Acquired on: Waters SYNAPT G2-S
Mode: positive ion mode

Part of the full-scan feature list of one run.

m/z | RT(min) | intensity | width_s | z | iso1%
372.188 | 11.42 | 2.5e2 | 17 | - | -
327.198 | 11.42 | 2.4e2 | 17 | - | -
127.973 | 11.42 | 2.2e2 | 44 | - | -
253.107 | 11.42 | 2.0e2 | 12 | - | -
213.144 | 11.42 | 1.9e2 | 11 | - | -
365.212 | 11.43 | 3.1e2 | 24 | - | -
339.180 | 11.43 | 3.0e2 | 17 | - | -
251.199 | 11.43 | 3.0e2 | 14 | - | -
504.292 | 11.43 | 2.8e2 | 14 | - | -
481.231 | 11.47 | 4.0e2 | 12 | - | -
237.219 | 11.47 | 3.3e2 | 28 | - | -
345.191 | 11.47 | 2.2e2 | 11 | - | -
251.126 | 11.47 | 1.9e2 | 16 | - | -
223.109 | 11.47 | 1.5e2 | 11 | - | -
281.101 | 11.49 | 3.1e2 | 32 | - | -
221.187 | 11.49 | 2.7e2 | 17 | - | -
93.063 | 11.49 | 1.8e2 | 13 | - | -
295.188 | 11.51 | 4.5e2 | 13 | - | -
137.002 | 11.51 | 2.4e2 | 21 | - | -
135.110 | 11.54 | 4.6e2 | 11 | - | -
358.374 | 11.54 | 4.5e2 | 5 | - | -
414.147 | 11.54 | 3.8e2 | 31 | - | -
112.960 | 11.54 | 3.3e2 | 44 | - | -
227.199 | 11.54 | 2.4e2 | 11 | - | -
309.185 | 11.54 | 2.3e2 | 19 | - | -
577.466 | 11.54 | 2.1e2 | 14 | - | -
301.179 | 11.54 | 2.1e2 | 13 | - | -
295.202 | 11.58 | 2.8e2 | 21 | - | -
415.140 | 11.58 | 2.4e2 | 25 | - | -
259.167 | 11.58 | 2.3e2 | 18 | - | -
171.145 | 11.60 | 3.9e2 | 13 | - | -
109.095 | 11.60 | 3.6e2 | 105 | - | -
167.014 | 11.60 | 3.2e2 | 51 | - | -
752.614 | 11.62 | 2.7e2 | 40 | - | -
465.244 | 11.62 | 2.7e2 | 24 | - | -
819.403 | 11.62 | 2.3e2 | 8 | - | -
251.160 | 11.62 | 1.8e2 | 22 | - | -
551.520 | 11.62 | 1.7e2 | 20 | - | -
152.056 | 11.62 | 1.2e2 | 15 | - | -
449.272 | 11.64 | 4.7e2 | 7 | - | -
215.887 | 11.64 | 4.0e2 | 21 | - | -
293.155 | 11.64 | 3.6e2 | 12 | - | -
117.953 | 11.64 | 3.1e2 | 51 | - | -
132.049 | 11.64 | 2.7e2 | 29 | - | -
203.141 | 11.64 | 2.7e2 | 16 | - | -
251.090 | 11.64 | 2.5e2 | 24 | - | -
215.141 | 11.64 | 2.3e2 | 15 | - | -
186.180 | 11.64 | 2.0e2 | 21 | - | -
253.214 | 11.67 | 3.8e2 | 9 | - | -
265.215 | 11.67 | 2.6e2 | 17 | - | -
147.111 | 11.67 | 2.4e2 | 18 | - | -
158.091 | 11.67 | 2.2e2 | 21 | - | -
311.201 | 11.71 | 3.7e2 | 25 | - | -
135.074 | 11.71 | 3.5e2 | 17 | - | -
159.112 | 11.71 | 3.4e2 | 17 | - | -
207.170 | 11.71 | 3.3e2 | 14 | - | -
175.144 | 11.71 | 3.1e2 | 93 | - | -
609.399 | 11.71 | 3.1e2 | 10 | - | -
203.177 | 11.71 | 2.7e2 | 14 | - | -
78.992 | 11.71 | 2.6e2 | 24 | - | -
285.297 | 11.71 | 2.5e2 | 25 | - | -
163.143 | 11.71 | 2.2e2 | 23 | - | -
253.106 | 11.71 | 2.1e2 | 10 | - | -
115.048 | 11.74 | 4.5e2 | 14 | - | -
87.997 | 11.74 | 3.8e2 | 96 | - | -
372.193 | 11.74 | 3.2e2 | 34 | - | -
265.180 | 11.74 | 3.2e2 | 17 | - | -
133.095 | 11.74 | 2.8e2 | 27 | - | -
195.026 | 11.74 | 2.8e2 | 25 | - | -
395.173 | 11.74 | 2.3e2 | 14 | - | -
178.072 | 11.74 | 2.3e2 | 16 | - | -
173.130 | 11.74 | 1.8e2 | 14 | - | -
451.182 | 11.80 | 4.7e2 | 14 | - | -
876.572 | 11.80 | 4.4e2 | 14 | - | -
468.799 | 11.80 | 3.7e2 | 15 | - | -
398.171 | 11.80 | 3.5e2 | 21 | - | -
177.109 | 11.80 | 2.3e2 | 9 | - | -
123.111 | 11.80 | 2.3e2 | 15 | - | -
282.279 | 11.82 | 4.6e2 | 26 | - | -
605.373 | 11.82 | 3.7e2 | 7 | - | -
284.236 | 11.82 | 2.8e2 | 19 | - | -
101.957 | 11.82 | 2.6e2 | 18 | - | -
265.251 | 11.82 | 2.6e2 | 12 | - | -
213.145 | 11.84 | 3.3e2 | 15 | - | -
326.382 | 11.84 | 3.1e2 | 25 | - | -
245.878 | 11.84 | 3.1e2 | 78 | - | -
455.799 | 11.84 | 3.0e2 | 9 | - | -
744.483 | 11.84 | 2.7e2 | 9 | - | -
97.070 | 11.84 | 2.5e2 | 23 | - | -
785.307 | 11.84 | 1.6e2 | 17 | - | -
335.222 | 11.88 | 3.5e2 | 24 | - | -
119.079 | 11.88 | 2.6e2 | 37 | - | -
158.149 | 11.88 | 2.1e2 | 16 | - | -
370.317 | 11.88 | 2.1e2 | 22 | - | -
77.031 | 11.91 | 3.0e2 | 19 | - | -
139.106 | 11.91 | 1.9e2 | 24 | - | -
149.078 | 11.94 | 4.4e2 | 23 | - | -
149.126 | 11.94 | 3.9e2 | 17 | - | -
137.959 | 11.94 | 3.5e2 | 35 | - | -
289.215 | 11.94 | 2.2e2 | 13 | - | -
468.243 | 12.00 | 4.1e2 | 13 | - | -
81.063 | 12.00 | 3.4e2 | 66 | - | -
297.215 | 12.00 | 2.3e2 | 17 | - | -
165.067 | 12.00 | 2.2e2 | 18 | - | -
121.058 | 12.03 | 4.2e2 | 17 | - | -
178.093 | 12.03 | 3.5e2 | 20 | - | -
133.080 | 12.03 | 3.4e2 | 17 | - | -
310.313 | 12.03 | 2.6e2 | 32 | - | -
327.254 | 12.03 | 1.7e2 | 20 | - | -
230.244 | 12.03 | 1.6e2 | 24 | - | -
357.242 | 12.06 | 3.8e2 | 17 | - | -
235.203 | 12.06 | 2.9e2 | 29 | - | -
199.146 | 12.06 | 2.5e2 | 33 | - | -
169.141 | 12.06 | 2.5e2 | 20 | - | -
236.163 | 12.06 | 2.4e2 | 15 | - | -
313.217 | 12.06 | 2.4e2 | 20 | - | -
373.187 | 12.09 | 3.4e2 | 15 | - | -
177.159 | 12.09 | 3.2e2 | 26 | - | -
181.140 | 12.09 | 3.0e2 | 6 | - | -
508.394 | 12.09 | 2.4e2 | 24 | - | -
367.269 | 12.09 | 2.4e2 | 21 | - | -
205.192 | 12.09 | 2.0e2 | 20 | - | -
219.133 | 12.09 | 2.0e2 | 31 | - | -
95.078 | 12.13 | 3.8e2 | 60 | - | -
574.312 | 12.13 | 3.6e2 | 9 | - | -
218.150 | 12.13 | 3.3e2 | 38 | - | -
561.240 | 12.13 | 3.2e2 | 17 | - | -
523.208 | 12.13 | 2.7e2 | 27 | - | -
123.110 | 12.13 | 2.3e2 | 18 | - | -
167.982 | 12.16 | 2.1e2 | 9 | - | -
841.325 | 12.22 | 1.9e2 | 12 | - | -
161.090 | 12.25 | 3.2e2 | 21 | - | -
123.085 | 12.25 | 2.7e2 | 26 | - | -
598.522 | 12.25 | 2.4e2 | 9 | - | -
107.054 | 12.25 | 2.1e2 | 14 | - | -
219.208 | 12.28 | 3.0e2 | 14 | - | -
199.176 | 12.28 | 2.0e2 | 18 | - | -
122.090 | 12.28 | 1.9e2 | 23 | - | -
183.109 | 12.30 | 4.3e2 | 10 | - | -
237.219 | 12.30 | 3.5e2 | 27 | - | -
214.251 | 12.30 | 2.9e2 | 43 | - | -
402.366 | 12.30 | 2.7e2 | 17 | - | -
601.460 | 12.31 | 4.6e2 | 5 | - | -
83.078 | 12.31 | 3.1e2 | 14 | - | -
125.064 | 12.31 | 2.3e2 | 14 | - | -
271.097 | 12.31 | 2.3e2 | 25 | - | -
140.989 | 12.31 | 1.9e2 | 19 | - | -
209.187 | 12.33 | 4.2e2 | 65 | - | -
250.176 | 12.33 | 3.3e2 | 41 | - | -
350.258 | 12.33 | 2.7e2 | 27 | - | -
235.203 | 12.33 | 2.6e2 | 14 | - | -
819.394 | 12.33 | 2.4e2 | 16 | - | -
108.049 | 12.33 | 2.3e2 | 14 | - | -
597.443 | 12.36 | 4.6e2 | 12 | - | -
159.113 | 12.36 | 4.0e2 | 10 | - | -
228.267 | 12.36 | 4.0e2 | 25 | - | -
193.101 | 12.36 | 3.8e2 | 8 | - | -
284.238 | 12.36 | 3.8e2 | 25 | - | -
593.364 | 12.36 | 3.5e2 | 21 | - | -
281.100 | 12.36 | 3.2e2 | 18 | - | -
211.141 | 12.36 | 2.5e2 | 23 | - | -
287.200 | 12.36 | 2.5e2 | 12 | - | -
421.244 | 12.36 | 2.1e2 | 14 | - | -
202.105 | 12.36 | 1.9e2 | 19 | - | -
237.182 | 12.42 | 4.8e2 | 23 | - | -
113.065 | 12.42 | 3.0e2 | 25 | - | -
229.140 | 12.42 | 2.8e2 | 11 | - | -
163.143 | 12.42 | 1.9e2 | 16 | - | -
551.452 | 12.45 | 4.1e2 | 21 | - | -
165.073 | 12.45 | 2.6e2 | 16 | - | -
121.070 | 12.45 | 2.2e2 | 12 | - | -
429.246 | 12.45 | 1.9e2 | 14 | - | -
438.351 | 12.48 | 4.7e2 | 5 | - | -
137.101 | 12.48 | 3.8e2 | 31 | - | -
239.085 | 12.48 | 3.2e2 | 15 | - | -
435.210 | 12.48 | 3.1e2 | 36 | - | -
371.188 | 12.50 | 4.7e2 | 13 | - | -
459.283 | 12.50 | 4.7e2 | 4 | - | -
356.302 | 12.50 | 4.2e2 | 55 | - | -
551.516 | 12.50 | 3.5e2 | 22 | - | -
355.248 | 12.50 | 3.4e2 | 14 | - | -
119.079 | 12.50 | 3.2e2 | 21 | - | -
135.086 | 12.50 | 1.8e2 | 18 | - | -
427.288 | 12.51 | 4.4e2 | 16 | - | -
370.317 | 12.51 | 3.8e2 | 11 | - | -
133.095 | 12.51 | 3.7e2 | 32 | - | -
281.248 | 12.51 | 3.6e2 | 32 | - | -
354.292 | 12.51 | 3.1e2 | 8 | - | -
639.418 | 12.51 | 2.9e2 | 7 | - | -
557.426 | 12.51 | 2.4e2 | 6 | - | -
215.120 | 12.52 | 4.3e2 | 12 | - | -
573.421 | 12.52 | 2.0e2 | 10 | - | -
97.094 | 12.52 | 1.7e2 | 13 | - | -
269.246 | 12.54 | 3.8e2 | 14 | - | -
341.271 | 12.54 | 3.4e2 | 3 | - | -
213.887 | 12.54 | 2.3e2 | 11 | - | -
220.152 | 12.54 | 2.3e2 | 7 | - | -
83.053 | 12.55 | 4.0e2 | 9 | - | -
105.063 | 12.55 | 3.0e2 | 11 | - | -
225.219 | 12.55 | 2.3e2 | 4 | - | -
573.376 | 12.57 | 4.7e2 | 8 | - | -
315.179 | 12.57 | 4.5e2 | 13 | - | -
485.360 | 12.57 | 4.4e2 | 5 | - | -
529.387 | 12.57 | 4.1e2 | 9 | - | -
91.047 | 12.57 | 3.4e2 | 12 | - | -
149.127 | 12.57 | 3.1e2 | 26 | - | -
733.577 | 12.57 | 2.2e2 | 19 | - | -
535.409 | 12.60 | 3.1e2 | 16 | - | -
256.261 | 12.60 | 2.8e2 | 11 | - | -
523.187 | 12.60 | 2.3e2 | 8 | - | -
175.143 | 12.60 | 2.3e2 | 14 | - | -
329.188 | 12.65 | 4.5e2 | 15 | - | -
179.102 | 12.65 | 3.3e2 | 27 | - | -
729.516 | 12.65 | 3.1e2 | 15 | - | -
135.111 | 12.65 | 2.5e2 | 29 | - | -
663.450 | 12.65 | 2.2e2 | 12 | - | -
125.084 | 12.65 | 2.1e2 | 13 | - | -
615.464 | 12.66 | 4.3e2 | 9 | - | -
283.080 | 12.66 | 3.1e2 | 18 | - | -
610.203 | 12.66 | 3.0e2 | 27 | - | -
156.127 | 12.66 | 2.6e2 | 22 | - | -
591.237 | 12.66 | 2.5e2 | 23 | - | -
136.068 | 12.66 | 2.4e2 | 19 | - | -
218.151 | 12.68 | 4.4e2 | 23 | - | -
752.621 | 12.68 | 4.3e2 | 13 | - | -
125.065 | 12.68 | 3.9e2 | 32 | - | -
221.149 | 12.68 | 3.3e2 | 8 | - | -
199.145 | 12.68 | 3.3e2 | 29 | - | -
522.609 | 12.68 | 3.1e2 | 16 | - | -
495.257 | 12.68 | 2.5e2 | 13 | - | -
733.563 | 12.71 | 3.3e2 | 9 | - | -
419.322 | 12.71 | 2.9e2 | 11 | - | -
251.199 | 12.71 | 2.8e2 | 16 | - | -
113.053 | 12.71 | 2.5e2 | 21 | - | -
112.089 | 12.73 | 3.1e2 | 28 | - | -
692.529 | 12.73 | 2.8e2 | 11 | - | -
72.074 | 12.73 | 2.6e2 | 17 | - | -
365.137 | 12.75 | 4.6e2 | 24 | - | -
703.527 | 12.75 | 4.1e2 | 35 | - | -
154.128 | 12.75 | 3.4e2 | 32 | - | -
435.207 | 12.75 | 3.2e2 | 45 | - | -
213.110 | 12.75 | 3.0e2 | 18 | - | -
818.389 | 12.75 | 3.0e2 | 16 | - | -
295.204 | 12.75 | 2.9e2 | 37 | - | -
263.236 | 12.75 | 2.9e2 | 22 | - | -
421.240 | 12.75 | 2.8e2 | 31 | - | -
261.108 | 12.75 | 2.6e2 | 28 | - | -
273.220 | 12.78 | 4.7e2 | 26 | - | -
91.498 | 12.78 | 4.0e2 | 42 | - | -
948.781 | 12.78 | 2.1e2 | 22 | - | -
245.224 | 12.81 | 4.2e2 | 37 | - | -
576.123 | 12.81 | 2.7e2 | 12 | - | -
315.226 | 12.87 | 3.5e2 | 13 | - | -
818.396 | 12.87 | 3.2e2 | 9 | - | -
607.488 | 12.87 | 3.1e2 | 18 | - | -
469.367 | 12.87 | 2.5e2 | 16 | - | -
215.885 | 12.87 | 2.5e2 | 17 | - | -
665.544 | 12.87 | 2.1e2 | 19 | - | -
229.138 | 12.91 | 4.6e2 | 26 | - | -
257.225 | 12.91 | 3.7e2 | 15 | - | -
397.274 | 12.91 | 3.6e2 | 22 | - | -
599.461 | 12.91 | 3.6e2 | 45 | - | -
137.087 | 12.91 | 3.3e2 | 17 | - | -
662.473 | 12.91 | 3.1e2 | 8 | - | -
219.171 | 12.91 | 2.1e2 | 11 | - | -
214.249 | 12.94 | 4.0e2 | 36 | - | -
142.091 | 12.94 | 3.4e2 | 31 | - | -
350.258 | 12.94 | 3.3e2 | 18 | - | -
275.237 | 12.94 | 3.0e2 | 17 | - | -
191.104 | 12.94 | 2.8e2 | 30 | - | -
88.995 | 12.94 | 2.4e2 | 19 | - | -
305.245 | 12.97 | 4.4e2 | 25 | - | -
201.109 | 12.97 | 4.1e2 | 39 | - | -
163.985 | 12.97 | 2.2e2 | 21 | - | -
147.061 | 13.00 | 4.0e2 | 30 | - | -
203.102 | 13.06 | 4.4e2 | 23 | - | -
250.176 | 13.06 | 4.0e2 | 37 | - | -
354.287 | 13.06 | 3.2e2 | 48 | - | -
191.087 | 13.06 | 3.2e2 | 19 | - | -
110.076 | 13.06 | 3.1e2 | 25 | - | -
94.058 | 13.06 | 2.8e2 | 15 | - | -
453.364 | 13.06 | 2.3e2 | 13 | - | -
217.100 | 13.09 | 4.3e2 | 13 | - | -
206.100 | 13.09 | 3.9e2 | 13 | - | -
138.966 | 13.09 | 3.5e2 | 19 | - | -
371.263 | 13.09 | 3.2e2 | 13 | - | -
116.968 | 13.09 | 2.1e2 | 21 | - | -
247.165 | 13.13 | 3.1e2 | 15 | - | -
393.302 | 13.13 | 2.9e2 | 17 | - | -
399.331 | 13.13 | 2.8e2 | 15 | - | -
499.350 | 13.16 | 4.1e2 | 13 | - | -
93.038 | 13.16 | 3.3e2 | 17 | - | -
147.074 | 13.16 | 3.2e2 | 40 | - | -
243.132 | 13.19 | 4.7e2 | 27 | - | -
139.080 | 13.19 | 4.7e2 | 39 | - | -
81.038 | 13.19 | 4.4e2 | 106 | - | -
459.282 | 13.19 | 3.4e2 | 19 | - | -
96.049 | 13.19 | 3.3e2 | 40 | - | -
127.973 | 13.19 | 2.7e2 | 29 | - | -
284.238 | 13.23 | 4.7e2 | 76 | - | -
670.584 | 13.23 | 4.2e2 | 29 | - | -
123.069 | 13.23 | 3.6e2 | 55 | - | -
698.616 | 13.23 | 3.5e2 | 11 | - | -
505.331 | 13.23 | 3.2e2 | 38 | - | -
526.448 | 13.23 | 3.1e2 | 15 | - | -
476.179 | 13.23 | 2.6e2 | 11 | - | -
607.379 | 13.23 | 2.6e2 | 9 | - | -
421.360 | 13.28 | 3.7e2 | 23 | - | -
153.072 | 13.28 | 3.5e2 | 40 | - | -
656.555 | 13.28 | 3.5e2 | 9 | - | -
114.085 | 13.28 | 3.4e2 | 101 | - | -
686.570 | 13.28 | 3.0e2 | 19 | - | -
841.332 | 13.28 | 2.9e2 | 25 | - | -
127.067 | 13.28 | 2.6e2 | 17 | - | -
796.649 | 13.32 | 4.7e2 | 23 | - | -
209.150 | 13.32 | 3.9e2 | 33 | - | -
169.103 | 13.32 | 3.9e2 | 67 | - | -
596.457 | 13.32 | 3.8e2 | 8 | - | -
137.085 | 13.32 | 3.7e2 | 31 | - | -
665.559 | 13.32 | 3.6e2 | 15 | - | -
139.118 | 13.32 | 3.5e2 | 23 | - | -
610.202 | 13.32 | 3.1e2 | 49 | - | -
95.966 | 13.32 | 2.8e2 | 21 | - | -
108.049 | 13.35 | 4.6e2 | 55 | - | -
700.592 | 13.35 | 4.5e2 | 47 | - | -
460.205 | 13.35 | 2.6e2 | 21 | - | -
279.232 | 13.35 | 2.5e2 | 15 | - | -
150.080 | 13.38 | 4.5e2 | 36 | - | -
397.279 | 13.38 | 4.2e2 | 31 | - | -
355.074 | 13.38 | 3.9e2 | 57 | - | -
166.104 | 13.38 | 3.7e2 | 29 | - | -
607.416 | 13.38 | 3.6e2 | 21 | - | -
78.992 | 13.38 | 3.5e2 | 68 | - | -
354.291 | 13.38 | 3.1e2 | 17 | - | -
147.086 | 13.38 | 3.0e2 | 19 | - | -
712.639 | 13.38 | 2.6e2 | 25 | - | -
214.104 | 13.42 | 4.3e2 | 29 | - | -
112.089 | 13.42 | 3.1e2 | 27 | - | -
154.112 | 13.45 | 4.6e2 | 65 | - | -
168.108 | 13.45 | 4.4e2 | 21 | - | -
145.949 | 13.45 | 3.7e2 | 51 | - | -
745.627 | 13.45 | 2.4e2 | 15 | - | -
949.781 | 13.45 | 2.3e2 | 13 | - | -
101.958 | 13.51 | 4.6e2 | 63 | - | -
619.411 | 13.51 | 4.2e2 | 15 | - | -
684.603 | 13.51 | 3.5e2 | 42 | - | -
142.092 | 13.51 | 3.5e2 | 38 | - | -
214.250 | 13.51 | 3.3e2 | 19 | - | -
177.073 | 13.51 | 2.8e2 | 17 | - | -
82.058 | 13.51 | 2.5e2 | 11 | - | -
201.109 | 13.54 | 3.8e2 | 33 | - | -
228.121 | 13.54 | 3.3e2 | 27 | - | -
123.049 | 13.54 | 3.0e2 | 55 | - | -
509.471 | 13.54 | 3.0e2 | 27 | - | -
222.168 | 13.54 | 2.8e2 | 69 | - | -
701.435 | 13.57 | 4.1e2 | 38 | - | -
397.334 | 13.57 | 3.8e2 | 15 | - | -
397.300 | 13.57 | 3.8e2 | 17 | - | -
205.140 | 13.57 | 3.3e2 | 36 | - | -
367.266 | 13.57 | 2.5e2 | 13 | - | -
150.086 | 13.57 | 2.3e2 | 17 | - | -
98.088 | 13.57 | 2.1e2 | 15 | - | -
537.181 | 13.61 | 4.0e2 | 40 | - | -
661.527 | 13.61 | 3.8e2 | 34 | - | -
577.389 | 13.61 | 3.6e2 | 44 | - | -
228.230 | 13.61 | 2.6e2 | 11 | - | -
698.624 | 13.61 | 2.6e2 | 13 | - | -
591.236 | 13.64 | 3.9e2 | 63 | - | -
707.542 | 13.64 | 2.6e2 | 21 | - | -
255.133 | 13.70 | 4.7e2 | 27 | - | -
221.148 | 13.70 | 4.2e2 | 106 | - | -
119.054 | 13.70 | 4.1e2 | 27 | - | -
174.072 | 13.70 | 4.1e2 | 91 | - | -
746.571 | 13.70 | 4.1e2 | 23 | - | -
135.085 | 13.70 | 4.1e2 | 74 | - | -
295.204 | 13.70 | 3.8e2 | 41 | - | -
256.128 | 13.70 | 3.5e2 | 27 | - | -
197.125 | 13.70 | 3.4e2 | 80 | - | -
94.058 | 13.70 | 3.3e2 | 23 | - | -
313.214 | 13.70 | 3.2e2 | 23 | - | -
89.499 | 13.70 | 2.8e2 | 21 | - | -
621.393 | 13.70 | 2.6e2 | 27 | - | -
141.005 | 13.70 | 2.4e2 | 13 | - | -
670.583 | 13.73 | 4.7e2 | 53 | - | -
262.179 | 13.73 | 4.2e2 | 56 | - | -
160.081 | 13.73 | 3.8e2 | 49 | - | -
693.521 | 13.73 | 3.2e2 | 29 | - | -
156.127 | 13.73 | 3.2e2 | 32 | - | -
176.114 | 13.73 | 3.0e2 | 11 | - | -
785.311 | 13.73 | 3.0e2 | 21 | - | -
717.544 | 13.73 | 2.5e2 | 19 | - | -
752.613 | 13.76 | 4.7e2 | 61 | - | -
703.573 | 13.76 | 4.2e2 | 106 | - | -
656.555 | 13.76 | 4.1e2 | 13 | - | -
430.399 | 13.76 | 3.4e2 | 65 | - | -
227.101 | 13.76 | 3.3e2 | 21 | - | -
233.074 | 13.76 | 3.2e2 | 25 | - | -
213.110 | 13.76 | 3.0e2 | 32 | - | -
186.072 | 13.76 | 2.5e2 | 15 | - | -
281.100 | 13.76 | 2.0e2 | 21 | - | -
